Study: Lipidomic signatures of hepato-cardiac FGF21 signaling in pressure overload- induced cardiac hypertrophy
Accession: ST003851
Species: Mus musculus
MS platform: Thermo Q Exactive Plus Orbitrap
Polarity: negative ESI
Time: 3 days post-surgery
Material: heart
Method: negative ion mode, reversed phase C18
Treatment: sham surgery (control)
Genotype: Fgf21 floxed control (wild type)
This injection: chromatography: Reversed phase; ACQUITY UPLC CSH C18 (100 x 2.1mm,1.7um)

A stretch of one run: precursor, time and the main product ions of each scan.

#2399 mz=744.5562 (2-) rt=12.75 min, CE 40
1168.7642:3 880.4220:3 744.5561:100 506.3176:3 309.2794:56 283.2639:36 281.2480:95 255.2333:32 168.0406:3 140.0108:4

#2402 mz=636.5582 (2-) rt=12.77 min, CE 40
843.0595:8 590.5525:100 560.5349:6 411.9421:6 336.3296:22 293.2875:10 251.4387:6 214.0873:6 206.3205:6 115.9198:11

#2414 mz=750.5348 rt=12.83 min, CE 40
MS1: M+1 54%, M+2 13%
579.8540:3 425.4371:3 376.1671:4 303.2328:6 243.7768:2 175.8077:3 158.9746:24 115.9193:100 97.0041:3 91.8704:3

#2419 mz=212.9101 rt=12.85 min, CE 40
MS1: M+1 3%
212.9103:23 192.9900:11 173.0011:3 164.9958:3 152.9950:3 144.9894:4 118.9229:100 116.9941:4 112.9840:5 68.9940:5

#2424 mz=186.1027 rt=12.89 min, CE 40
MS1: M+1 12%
186.1028:100 170.0714:20 166.9912:4 145.0759:6 142.8970:3 127.8882:3 116.9944:4 115.9194:22 99.9243:15 61.9867:6

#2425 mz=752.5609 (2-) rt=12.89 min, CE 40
1082.0782:4 752.5624:82 464.3148:7 305.2481:100 303.2330:7 279.2316:6 158.9742:9 140.0096:4 116.9189:9 115.9191:20

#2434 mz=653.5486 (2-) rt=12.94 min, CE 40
1236.3168:60 1185.3854:49 1161.2633:45 996.1711:51 512.2375:50 383.7858:44 228.2840:47 186.4922:47 115.9195:100

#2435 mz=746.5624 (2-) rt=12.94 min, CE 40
1067.6899:4 746.5619:100 285.2700:12 284.2671:33 283.2592:48 282.2516:75 281.2485:77 255.2318:5 196.0367:5 140.0103:9

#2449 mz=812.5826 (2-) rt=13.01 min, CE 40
823.4883:2 812.5815:64 744.5563:37 480.3096:3 349.2755:100 288.7682:2 283.2640:50 281.2483:36 196.0366:4 140.0105:4

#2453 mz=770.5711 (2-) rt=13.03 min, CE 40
770.5715:67 309.2795:100 281.2480:48 279.2324:3 196.0369:2 140.0107:4

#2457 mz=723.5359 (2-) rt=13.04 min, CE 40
700.3692:3 558.6306:4 480.0639:3 415.9978:3 406.7419:3 169.1334:3 158.9743:34 146.5492:4 115.9193:100 99.9244:7

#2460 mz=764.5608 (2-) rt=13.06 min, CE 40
764.5610:90 704.5629:5 478.3304:16 460.3172:5 303.2326:100 281.2848:6 259.2440:5 255.2329:10 196.0372:6 140.0104:6

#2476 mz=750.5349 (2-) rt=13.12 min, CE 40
1316.2883:2 750.5428:10 645.4446:2 303.2332:10 158.9742:32 116.9270:4 115.9192:100

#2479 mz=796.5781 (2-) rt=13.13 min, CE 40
796.5788:100 509.3459:6 313.3014:6 312.2995:19 311.2953:16 305.2390:13 304.2355:29 303.2332:26 281.5681:5 140.0092:5

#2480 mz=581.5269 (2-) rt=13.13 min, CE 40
1123.0190:50 812.8682:48 779.4480:47 596.9464:45 550.6025:41 535.5230:100 501.8192:47 377.8220:41 297.2892:43 112.5099:47

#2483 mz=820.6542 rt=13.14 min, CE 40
760.6362:57 759.6286:8 357.2798:10 329.2484:19 311.2946:14 303.2332:11 283.2643:12 255.2337:21 168.0416:14 78.9575:100

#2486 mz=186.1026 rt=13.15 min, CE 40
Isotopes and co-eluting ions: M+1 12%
186.1029:100 178.0379:2 170.0717:21 166.9916:5 158.8925:3 145.0759:6 142.8971:4 131.0484:2 116.9944:7 115.9197:3

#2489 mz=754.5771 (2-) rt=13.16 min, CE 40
754.5775:91 544.6095:2 466.3288:12 448.3242:4 415.0578:2 306.2524:3 305.2484:100 287.2398:3 140.0104:4

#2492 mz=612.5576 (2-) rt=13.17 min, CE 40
609.8960:11 566.5508:100 534.5278:10 454.3701:9 375.2405:12 330.3067:9 308.2961:33 300.4471:9 279.0166:10 278.1304:9

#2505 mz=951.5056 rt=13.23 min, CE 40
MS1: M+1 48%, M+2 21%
859.4965:19 595.2711:49 567.2747:22 551.2781:10 493.3521:13 492.3450:16 187.8917:9 155.9020:8 139.9066:8 78.9575:100

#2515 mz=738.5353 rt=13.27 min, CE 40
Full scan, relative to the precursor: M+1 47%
158.9744:28 116.9267:2 115.9193:100

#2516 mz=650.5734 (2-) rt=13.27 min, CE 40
604.5679:100 350.3440:32 325.3117:5 324.3281:6 307.2994:6 264.2287:4 260.4521:4 235.2075:8 158.9740:5 115.9193:13

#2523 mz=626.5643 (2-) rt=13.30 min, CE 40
1161.4464:9 1063.7509:8 973.7758:8 786.1696:10 580.5593:100 532.5551:8 351.3405:8 338.3374:8 324.3168:8 125.2734:7

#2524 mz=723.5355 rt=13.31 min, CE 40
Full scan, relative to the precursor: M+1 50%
584.8099:5 204.2119:5 158.9744:30 116.0747:5 115.9193:100 70.9878:5 65.0514:5 55.9906:4

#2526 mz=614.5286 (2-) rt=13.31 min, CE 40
726.5866:98 647.0849:100 620.5466:96 559.2076:88 541.0475:98 539.3692:83 185.3897:82 147.9263:92 98.2276:79 95.2632:79

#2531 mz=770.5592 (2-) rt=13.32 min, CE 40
1086.4049:2 702.5554:4 311.2943:2 307.2643:20 283.2625:8 279.2327:7 255.2337:7 158.9743:38 116.9270:3 115.9192:100

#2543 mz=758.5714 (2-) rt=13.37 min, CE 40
758.5760:98 480.3033:4 309.2793:35 297.2797:21 295.2636:77 283.2633:28 281.2481:100 269.2467:9 255.2320:5 140.0099:5

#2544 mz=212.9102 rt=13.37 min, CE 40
212.9104:28 193.0078:3 192.9902:15 172.9852:4 164.9962:4 144.9899:5 118.9228:100 116.9946:5 112.9843:4 68.9942:4

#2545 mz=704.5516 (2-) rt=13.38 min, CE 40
1134.3597:9 704.5554:100 502.6445:8 450.2706:9 284.2665:14 257.2398:39 256.2362:93 255.2330:90 140.0110:8 115.9195:39

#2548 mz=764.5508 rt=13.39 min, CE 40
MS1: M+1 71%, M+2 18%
158.9744:27 116.9272:3 115.9193:100 99.9241:3

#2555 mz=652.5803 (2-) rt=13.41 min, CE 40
931.2704:6 606.5757:100 533.2429:6 385.0045:5 352.3515:5 351.3490:14 350.3446:7 205.4287:5 142.9835:5 115.9197:7

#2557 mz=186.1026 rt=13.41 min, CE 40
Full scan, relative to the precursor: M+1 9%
186.1028:100 170.0709:17 166.9915:6 158.8917:4 145.0761:6 142.8972:3 125.0949:4 116.9944:4 115.9191:13 99.9242:4

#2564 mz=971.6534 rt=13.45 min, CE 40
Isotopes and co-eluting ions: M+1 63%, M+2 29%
158.9745:39 116.9269:3 115.9193:100 99.9241:3

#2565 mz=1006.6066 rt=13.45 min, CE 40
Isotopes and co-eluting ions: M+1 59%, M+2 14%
900.5744:45 616.3457:24 193.9254:68 192.9283:34 149.9357:100 107.9247:24 91.9299:85 90.9319:100 90.9223:41 78.9575:67

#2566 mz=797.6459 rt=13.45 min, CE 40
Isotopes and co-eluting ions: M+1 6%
797.6562:49 168.0422:19 78.9575:100

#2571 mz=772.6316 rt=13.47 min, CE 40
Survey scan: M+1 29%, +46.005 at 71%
169.0459:2 168.0422:18 78.9575:100

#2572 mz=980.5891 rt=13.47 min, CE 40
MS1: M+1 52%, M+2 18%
874.5650:22 193.9260:65 192.9285:28 149.9359:78 107.9246:31 91.9298:83 90.9319:100 90.9221:45 89.9240:21 78.9574:59

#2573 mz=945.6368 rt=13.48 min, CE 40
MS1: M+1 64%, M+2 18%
158.9744:35 116.9271:3 115.9193:100 99.9242:2

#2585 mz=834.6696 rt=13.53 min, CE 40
774.6287:77 773.6481:5 772.6469:4 311.2959:11 283.2639:100 255.2330:18 169.0452:4 168.0420:17 80.9616:10 78.9574:95

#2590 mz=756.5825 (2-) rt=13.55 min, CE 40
756.5841:100 494.3521:5 493.3488:6 309.2801:3 296.3046:2 281.2392:28 280.2359:66 279.2325:61 196.0370:3 140.0102:4

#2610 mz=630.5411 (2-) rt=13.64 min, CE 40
737.2734:93 249.7098:78 204.0392:76 170.7310:100 110.2913:90 102.7662:68

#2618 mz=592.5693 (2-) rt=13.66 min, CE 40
592.5682:100 562.5561:6 544.5468:5 352.3226:5 336.3279:46 311.2961:5 310.3113:7 293.2846:14 263.2381:5 237.2224:10

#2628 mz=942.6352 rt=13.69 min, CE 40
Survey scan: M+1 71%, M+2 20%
158.9744:25 116.9271:3 115.9193:100 99.9241:3

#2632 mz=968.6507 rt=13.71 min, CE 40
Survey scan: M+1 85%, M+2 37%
907.5862:8 628.9097:9 277.1658:8 220.8694:8 158.9744:29 115.9194:100 75.9552:8

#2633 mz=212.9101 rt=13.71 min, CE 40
212.9108:21 193.0066:3 192.9894:14 173.0010:5 164.9959:6 144.9894:4 118.9228:100 116.9943:5 112.9840:4 68.9941:4

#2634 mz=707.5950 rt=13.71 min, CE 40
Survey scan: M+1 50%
61.9868:100

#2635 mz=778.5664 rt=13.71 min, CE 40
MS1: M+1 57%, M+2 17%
158.9744:23 116.9273:3 115.9193:100 99.9240:3

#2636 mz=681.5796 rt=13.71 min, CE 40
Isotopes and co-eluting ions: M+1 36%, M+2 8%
61.9868:100

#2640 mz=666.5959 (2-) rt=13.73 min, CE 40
620.5911:100 619.5922:5 618.5861:4 590.5790:3 572.5712:3 366.3654:11 365.3623:16 364.3597:7 322.3207:4 235.2073:3

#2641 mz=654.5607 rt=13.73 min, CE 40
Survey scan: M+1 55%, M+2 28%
174.8278:99 54.3324:100

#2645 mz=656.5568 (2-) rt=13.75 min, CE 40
330.6263:100 268.5812:87 263.0385:89 186.7033:81 108.4474:91

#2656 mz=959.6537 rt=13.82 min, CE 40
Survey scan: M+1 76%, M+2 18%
158.9744:31 116.9270:4 115.9193:100 99.9240:3

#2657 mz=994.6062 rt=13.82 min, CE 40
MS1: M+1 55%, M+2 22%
888.5812:33 193.9259:78 192.9283:30 149.9356:89 107.9246:26 91.9298:78 90.9320:100 90.9222:56 89.9240:29 78.9575:63

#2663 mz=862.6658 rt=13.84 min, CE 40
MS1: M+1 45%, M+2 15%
862.6660:4 785.6601:4 545.5458:4 344.7350:3 233.1182:3 168.0412:3 137.9814:3 78.9576:10 61.9868:100

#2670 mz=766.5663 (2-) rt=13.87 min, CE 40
995.5583:5 976.9253:5 372.2646:5 303.2313:8 283.2639:5 214.4646:4 198.7248:4 158.9743:38 140.7361:5 115.9192:100

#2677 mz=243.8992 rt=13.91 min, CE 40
243.8998:20 215.8455:4 197.9056:18 159.8928:3 158.9742:9 115.9193:43 99.9242:4 61.9868:100

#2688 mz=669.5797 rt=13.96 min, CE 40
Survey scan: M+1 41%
61.9868:100

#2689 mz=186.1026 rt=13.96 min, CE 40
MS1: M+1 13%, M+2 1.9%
186.1027:100 170.0715:16 158.8914:6 145.0754:6 116.9943:6 115.9193:39 100.9443:4 99.9241:9 92.9938:5 61.9868:6

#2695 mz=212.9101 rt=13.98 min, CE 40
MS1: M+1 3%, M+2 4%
212.9103:28 193.0073:2 192.9903:7 173.0011:3 164.9963:3 144.9898:2 118.9228:100 116.9942:2 112.9842:3 68.9942:5

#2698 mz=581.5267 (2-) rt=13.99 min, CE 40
775.1044:69 741.2833:64 535.5226:100 297.2906:97 160.1996:57 134.1514:52 109.2913:52 83.7480:48 80.9395:59
